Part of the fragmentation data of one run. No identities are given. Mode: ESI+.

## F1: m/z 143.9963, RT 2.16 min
Product m/z,Intensity
83.022,100
84.016,8
84.960,88
101.031,8
102.972,28
127.039,7
143.998,23

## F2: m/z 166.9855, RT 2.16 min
Product m/z,Intensity
84.960,100
102.973,29
120.985,15
125.986,17
143.996,24
144.983,10
145.003,15
148.975,7
155.979,22
162.005,10
166.984,40

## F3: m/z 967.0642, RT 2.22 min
Product m/z,Intensity
175.985,10
249.007,5
265.941,5
322.932,6
429.948,4
433.934,9
442.952,5
477.669,6
563.826,7
565.960,10
567.829,3
603.740,3
604.382,10
628.936,4
629.847,4
655.174,5
677.976,8
751.842,5
789.807,3
789.976,5
790.041,6
790.991,3
815.893,6
842.784,4
847.902,9
857.889,4
875.806,5
905.937,9
919.429,5
920.715,5
921.884,13
922.004,100
922.799,4
923.007,36
924.007,9
927.476,3

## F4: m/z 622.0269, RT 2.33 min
Product m/z,Intensity
226.913,7
228.971,9
232.914,8
243.940,7
246.923,6
247.940,6
250.980,9
269.852,7
269.938,7
272.928,5
274.942,10
281.038,6
288.934,8
290.011,8
292.828,4
303.904,7
316.940,7
332.938,5
337.099,5
346.965,6
351.019,4
351.878,8
393.976,6
425.821,4
432.934,4
476.959,6
496.012,4
514.923,4
539.907,4
540.002,13
541.004,7
542.003,4
546.981,7
558.023,4
567.929,7
622.028,100

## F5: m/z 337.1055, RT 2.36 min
Product m/z,Intensity
150.057,5
163.034,5
239.028,6
240.099,7
241.908,6
253.941,6
258.968,11
270.000,5
274.909,7
275.189,5
277.194,7
315.979,9
320.016,6
335.168,7
337.103,100

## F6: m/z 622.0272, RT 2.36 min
Product m/z,Intensity
164.042,6
212.921,9
214.996,6
239.023,6
243.946,6
246.915,7
248.918,7
248.977,6
265.938,4
274.013,6
274.938,6
289.942,4
332.040,4
336.959,8
373.960,8
391.975,4
408.850,4
411.979,10
415.992,5
424.898,7
451.508,6
463.867,6
477.989,9
484.969,5
494.017,5
495.990,7
520.427,7
526.411,6
546.821,10
557.903,6
558.028,13
563.908,5
576.679,7
579.892,4
602.825,4
622.030,100

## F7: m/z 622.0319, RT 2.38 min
Product m/z,Intensity
146.002,11
207.054,8
210.925,15
212.908,5
227.949,9
228.067,10
243.935,6
254.007,7
266.930,6
271.927,8
273.980,6
274.922,15
287.932,10
309.949,9
312.930,6
313.940,6
336.955,7
371.728,7
391.980,11
415.969,7
416.947,10
417.922,4
444.813,7
458.906,7
463.913,5
474.008,6
477.992,9
495.997,6
501.864,9
539.987,16
558.004,6
558.028,7
560.847,6
606.838,10
613.637,6
622.034,100

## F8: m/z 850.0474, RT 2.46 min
Product m/z,Intensity
83.021,13
136.003,6
143.056,7
202.050,7
246.922,7
370.979,6
395.970,6
472.930,6
481.960,7
543.947,8
566.740,8
566.966,11
604.877,8
648.859,8
655.963,9
656.004,9
656.872,7
664.700,6
671.959,9
675.973,17
680.768,6
681.926,10
704.758,7
711.015,7
711.926,8
717.381,12
723.659,8
726.795,8
742.887,7
777.516,10
807.665,8
807.774,10
807.939,17
807.996,100
809.012,17
850.055,40

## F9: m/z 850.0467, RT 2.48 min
Product m/z,Intensity
83.022,10
173.975,8
194.001,8
243.942,8
306.988,11
320.938,13
338.880,13
339.938,8
359.944,9
400.860,13
431.946,15
434.976,7
469.877,9
484.001,7
507.702,11
513.712,6
552.862,8
561.983,7
563.967,9
563.996,18
592.240,8
601.069,8
655.991,9
656.996,13
675.985,19
698.279,9
713.328,7
732.846,15
746.894,11
776.842,13
790.099,7
800.927,9
808.007,100
809.002,46
847.905,8
850.042,43

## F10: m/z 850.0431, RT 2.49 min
Product m/z,Intensity
83.021,10
143.055,7
175.989,6
217.968,5
319.941,5
358.936,7
359.932,9
391.920,6
405.731,7
451.949,7
466.865,5
527.898,5
543.966,15
544.956,7
554.862,8
566.023,8
576.888,11
583.821,8
602.642,6
619.970,6
640.418,6
651.689,6
659.985,7
675.967,9
676.988,11
689.048,8
693.994,13
698.989,9
734.082,6
768.229,9
807.932,6
808.006,100
808.913,8
809.002,20
810.042,9
850.047,36

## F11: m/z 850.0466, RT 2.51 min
Product m/z,Intensity
227.921,7
245.937,9
248.916,6
255.934,9
266.914,5
293.920,5
308.971,7
321.933,6
357.964,7
358.967,5
414.998,6
471.012,10
539.899,11
543.932,7
548.878,6
563.960,9
564.106,6
565.977,9
582.793,7
630.023,6
666.888,8
675.991,14
682.717,6
696.054,10
698.940,5
716.843,5
731.492,9
734.840,5
739.883,5
748.750,6
770.933,8
808.002,100
808.115,5
808.345,6
809.012,30
850.058,52

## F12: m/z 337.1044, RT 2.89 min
Product m/z,Intensity
120.077,8
134.945,8
145.060,16
147.023,8
161.091,10
167.089,10
172.005,8
173.040,8
183.007,10
184.035,10
188.082,14
232.924,10
251.123,12
252.030,5
256.982,7
257.094,11
264.018,8
268.017,8
273.143,14
274.019,14
275.016,14
275.054,6
279.069,11
280.042,9
289.165,9
300.108,15
303.098,10
317.064,13
321.115,7
321.201,9
321.958,10
334.017,9
335.109,18
335.164,9
335.221,9
337.109,100

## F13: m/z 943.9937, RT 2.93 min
Product m/z,Intensity
224.040,15
252.054,11
283.108,9
295.077,19
363.964,9
367.044,12
400.095,12
405.122,9
407.428,9
425.019,9
504.822,9
523.993,9
538.936,9
589.089,9
617.046,10
657.089,11
660.234,9
665.956,9
697.928,12
700.140,10
710.118,9
711.283,12
722.830,9
765.106,10
778.452,9
794.455,13
812.875,9
827.116,9
828.629,10
842.954,9
844.427,9
877.917,9
880.927,9
886.836,9
901.994,17
943.998,100

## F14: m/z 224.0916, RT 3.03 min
Product m/z,Intensity
76.039,100
105.032,11
106.979,10
107.049,63
108.055,10
121.064,9
142.009,14
151.147,14
162.006,11
162.078,8
174.983,13
179.040,9
181.033,8
182.983,16
184.989,9
185.011,13
193.054,14
196.997,5
199.916,5
203.011,9
205.120,10
222.026,9
224.094,94

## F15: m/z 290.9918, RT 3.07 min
Product m/z,Intensity
90.976,9
115.056,11
124.041,8
131.043,8
141.040,15
143.186,8
161.069,10
172.953,9
186.013,11
191.001,8
196.979,13
201.050,10
208.004,9
211.032,44
211.932,8
212.036,11
214.088,10
224.012,8
231.085,7
239.022,21
245.074,7
250.022,9
253.041,10
262.045,9
267.026,8
268.042,12
269.130,9
289.146,8
290.990,100

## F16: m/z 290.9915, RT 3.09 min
Product m/z,Intensity
107.066,6
114.075,7
133.971,6
166.968,5
167.114,9
173.078,4
176.980,5
189.000,6
211.035,43
212.037,5
213.987,4
214.104,6
229.147,6
231.022,8
231.192,4
262.042,5
272.043,5
285.034,9
287.844,5
289.131,6
290.990,100

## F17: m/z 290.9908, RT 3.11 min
Product m/z,Intensity
127.035,7
143.050,7
145.063,5
160.023,16
161.969,7
205.020,18
205.057,7
211.034,50
212.033,6
223.028,5
224.012,8
226.097,12
227.166,3
230.022,7
231.065,8
234.070,6
246.068,3
256.047,7
259.990,7
260.983,6
265.035,6
270.036,5
286.962,6
290.989,100

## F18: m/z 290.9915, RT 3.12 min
Product m/z,Intensity
95.083,6
127.037,29
143.886,6
164.037,7
179.046,7
181.019,7
192.083,4
200.997,10
203.002,4
210.049,9
211.034,45
212.042,7
212.922,7
221.194,7
223.024,5
230.045,9
244.062,7
257.034,6
271.032,6
289.136,10
289.264,7
290.991,100

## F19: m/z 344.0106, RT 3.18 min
Product m/z,Intensity
86.096,12
163.080,10
166.058,11
178.985,12
182.063,9
189.048,14
193.019,13
205.014,15
206.021,10
206.089,13
211.991,13
220.988,17
222.019,16
223.032,47
224.028,11
225.036,9
230.985,14
238.999,47
240.001,9
241.002,9
241.037,65
256.057,12
268.005,9
284.970,9
300.951,10
302.990,12
303.988,12
318.952,29
320.995,100
321.993,20
324.169,15
336.974,40
337.962,13
338.963,14
341.981,10
342.184,11

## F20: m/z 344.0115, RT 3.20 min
Product m/z,Intensity
123.042,13
130.047,9
139.109,8
152.937,9
159.019,9
161.111,10
187.007,13
190.977,11
194.980,8
196.939,9
203.005,21
205.016,20
213.079,10
219.978,8
220.989,30
221.993,9
223.030,81
231.996,8
234.965,11
236.988,10
238.999,81
241.037,71
242.041,9
244.005,11
257.009,15
275.022,9
300.941,13
302.957,9
302.987,23
311.997,18
318.961,37
320.958,13
320.999,100
322.928,10
336.970,37
344.012,39

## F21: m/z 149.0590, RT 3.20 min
Product m/z,Intensity
121.048,5
121.068,13
130.091,10
132.970,9
135.041,12
146.029,5
149.060,100

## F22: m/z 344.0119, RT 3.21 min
Product m/z,Intensity
110.057,9
121.060,8
163.079,14
168.064,6
187.011,21
190.977,17
192.040,10
196.979,6
198.976,11
203.002,19
204.936,7
205.020,21
212.983,7
220.992,22
221.993,8
223.028,42
234.970,6
238.999,78
240.005,6
241.040,40
244.005,6
246.113,6
258.016,9
275.031,9
282.008,7
291.116,8
302.988,21
318.954,17
319.973,15
320.994,100
321.982,7
322.005,9
336.974,21
337.975,14
338.987,6
339.024,12

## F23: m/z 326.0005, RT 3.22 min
Product m/z,Intensity
121.063,7
133.096,6
134.074,4
147.039,4
147.060,4
149.061,15
157.981,4
159.057,4
166.046,5
171.044,8
187.009,18
189.052,4
205.019,43
207.016,7
209.026,51
211.018,8
221.995,6
223.030,75
224.027,9
229.004,8
229.051,6
238.034,4
241.040,100
242.041,22
246.041,4
248.114,4
262.117,5
282.931,4
302.981,21
304.874,4
304.982,5
307.135,5
310.133,5
315.693,6
320.993,89
321.997,8

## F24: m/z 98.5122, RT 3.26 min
Product m/z,Intensity
87.003,37
89.506,12
96.004,18
98.512,100

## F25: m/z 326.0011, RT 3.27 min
Product m/z,Intensity
121.062,19
140.066,6
148.042,17
149.060,12
158.013,7
165.046,7
166.052,7
167.074,8
187.009,13
204.005,6
205.021,47
208.888,7
209.024,61
220.024,7
223.029,74
224.029,15
229.021,7
231.017,7
240.997,7
241.038,47
242.038,6
244.900,9
247.116,8
260.988,7
262.153,6
264.052,9
281.008,9
299.121,6
300.902,6
302.949,10
303.971,7
319.975,7
320.996,100
322.011,7
322.993,28
324.001,8

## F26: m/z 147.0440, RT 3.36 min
Product m/z,Intensity
91.054,9
100.115,9
119.049,20
120.045,5
123.130,12
124.012,7
130.008,22
136.952,7
147.042,100

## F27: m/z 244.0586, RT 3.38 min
Product m/z,Intensity
98.018,12
107.039,6
114.096,9
116.002,6
119.085,8
132.103,6
147.040,8
149.001,7
151.039,12
158.928,9
171.016,8
179.064,7
197.077,15
197.132,25
215.987,13
225.080,8
225.121,6
233.056,4
240.024,8
244.059,100

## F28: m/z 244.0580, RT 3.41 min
Product m/z,Intensity
91.054,4
114.089,10
121.973,5
182.101,6
187.049,7
222.027,3
224.033,4
225.115,6
225.999,7
229.165,5
231.086,3
235.027,6
244.058,100

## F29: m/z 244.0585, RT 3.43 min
Product m/z,Intensity
84.044,8
99.080,7
112.086,6
121.069,10
126.124,5
147.072,5
148.084,6
149.054,6
158.997,6
163.040,8
164.072,8
175.994,8
183.107,7
189.055,6
209.109,7
215.031,6
244.056,100

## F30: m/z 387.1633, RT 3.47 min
Product m/z,Intensity
75.029,5
134.942,6
145.100,7
149.098,6
177.059,5
180.111,4
201.059,4
223.028,5
225.110,69
226.117,4
226.247,7
227.095,4
229.088,4
238.130,6
254.113,4
269.140,4
277.998,5
281.031,4
283.144,5
286.865,6
288.970,6
293.081,6
301.100,11
301.978,6
306.054,5
311.086,6
324.959,6
328.037,6
328.928,4
336.124,6
344.060,4
358.164,4
363.052,10
381.052,4
385.227,4
387.162,100

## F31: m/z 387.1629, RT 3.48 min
Product m/z,Intensity
130.052,3
147.041,3
159.082,3
178.976,3
187.049,3
191.964,3
195.068,3
202.095,3
207.134,3
211.099,4
211.150,3
217.023,4
218.060,3
221.088,3
225.038,3
225.110,79
226.070,3
226.115,13
227.119,3
236.094,3
249.871,3
253.110,3
283.082,4
299.903,3
301.002,3
301.104,4
313.894,4
325.971,3
343.098,3
357.096,3
364.035,3
365.243,3
385.107,4
385.153,3
385.189,3
387.163,100

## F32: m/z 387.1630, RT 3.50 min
Product m/z,Intensity
111.083,3
113.031,5
128.073,4
135.079,3
149.095,3
177.054,4
179.121,4
185.040,4
193.123,4
211.034,6
212.915,7
223.101,7
225.110,66
225.145,5
226.010,3
226.123,6
255.056,3
266.079,4
273.157,4
278.954,3
283.927,4
294.985,3
298.220,3
302.971,5
326.003,6
326.042,4
330.049,4
333.057,4
334.123,4
338.259,4
343.144,4
345.115,5
362.918,4
363.935,3
385.220,8
387.162,100

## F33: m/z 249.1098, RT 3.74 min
Product m/z,Intensity
83.088,3
120.077,3
126.022,4
127.108,3
130.066,32
135.120,2
137.020,3
146.060,3
153.065,4
158.044,3
170.123,5
173.045,3
188.041,2
191.112,2
204.090,5
206.083,4
213.061,3
215.058,3
215.988,2
216.021,4
216.124,3
217.041,4
219.097,3
220.095,3
222.108,3
232.901,3
233.092,20
234.045,7
234.090,7
236.060,3
245.054,3
249.108,100

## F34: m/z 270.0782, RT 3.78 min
Product m/z,Intensity
116.997,5
121.063,12
121.088,9
130.069,6
134.063,11
136.118,7
137.055,4
145.059,5
145.102,5
148.076,6
149.112,7
158.101,7
160.076,10
161.085,5
165.047,8
172.080,6
173.072,8
173.997,7
174.095,36
175.094,15
187.078,6
190.069,5
190.123,100
191.124,37
202.102,5
213.046,7
215.009,9
235.147,5
241.049,9
247.095,5
248.093,10
251.125,7
253.186,5
254.053,7
266.089,5
267.096,5

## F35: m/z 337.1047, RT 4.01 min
Product m/z,Intensity
86.069,12
113.059,13
136.081,8
175.031,7
179.051,13
188.039,9
205.013,9
211.009,9
217.013,12
220.908,7
250.945,12
250.998,8
252.002,12
256.048,5
260.927,9
276.047,9
276.973,10
290.949,12
292.797,9
292.963,23
294.062,4
312.914,8
319.031,6
335.150,14
335.218,9
337.101,100

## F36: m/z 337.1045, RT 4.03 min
Product m/z,Intensity
111.036,12
123.043,7
128.955,7
136.061,6
140.995,7
148.060,8
150.088,6
151.073,6
157.128,8
164.926,9
218.904,6
221.124,9
243.113,8
250.922,7
257.010,5
271.957,8
273.105,6
289.001,4
290.085,6
295.259,8
306.949,6
335.185,4
337.103,100

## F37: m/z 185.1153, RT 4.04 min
Product m/z,Intensity
76.038,24
84.961,18
98.965,18
113.963,18
114.974,10
115.049,21
136.954,14
141.954,12
142.043,22
143.959,15
144.961,15
144.993,19
145.111,22
154.011,16
155.060,12
157.042,14
159.969,20
160.972,11
161.964,11
163.006,12
174.982,10
180.956,12
181.010,17
182.036,17
182.123,15
185.117,100

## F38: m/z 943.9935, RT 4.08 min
Product m/z,Intensity
216.925,10
271.159,7
328.970,6
355.066,6
372.016,7
388.964,8
449.885,7
464.112,5
466.081,7
478.179,9
508.708,6
538.041,5
545.913,10
549.210,6
582.955,7
592.803,8
631.717,9
654.644,8
676.892,7
692.031,6
699.993,5
713.801,7
723.530,5
728.889,8
751.082,6
820.856,7
850.522,7
850.796,7
852.867,8
870.083,7
886.120,5
894.476,7
895.034,7
895.961,7
933.919,5
943.995,100

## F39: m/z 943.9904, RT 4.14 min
Product m/z,Intensity
80.947,10
221.008,7
232.089,11
280.996,6
286.092,10
314.923,8
321.246,14
445.142,9
447.988,8
451.111,14
477.968,7
507.501,12
517.826,8
560.017,10
569.006,9
604.891,7
607.923,10
651.991,12
677.936,10
730.370,10
744.986,7
749.646,10
770.907,15
777.756,13
778.049,13
785.828,7
788.740,7
789.008,10
836.964,8
837.040,7
851.044,8
880.963,7
881.170,15
904.217,11
928.101,7
943.994,100

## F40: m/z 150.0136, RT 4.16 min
Product m/z,Intensity
122.024,13
132.006,8
132.963,8
150.015,100

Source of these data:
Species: Mus musculus
MS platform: maXis
Preparation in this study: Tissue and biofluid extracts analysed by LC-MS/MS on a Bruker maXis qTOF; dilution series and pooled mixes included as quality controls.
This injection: treatment: poly I:C, Streptococcus; material: urine
Study: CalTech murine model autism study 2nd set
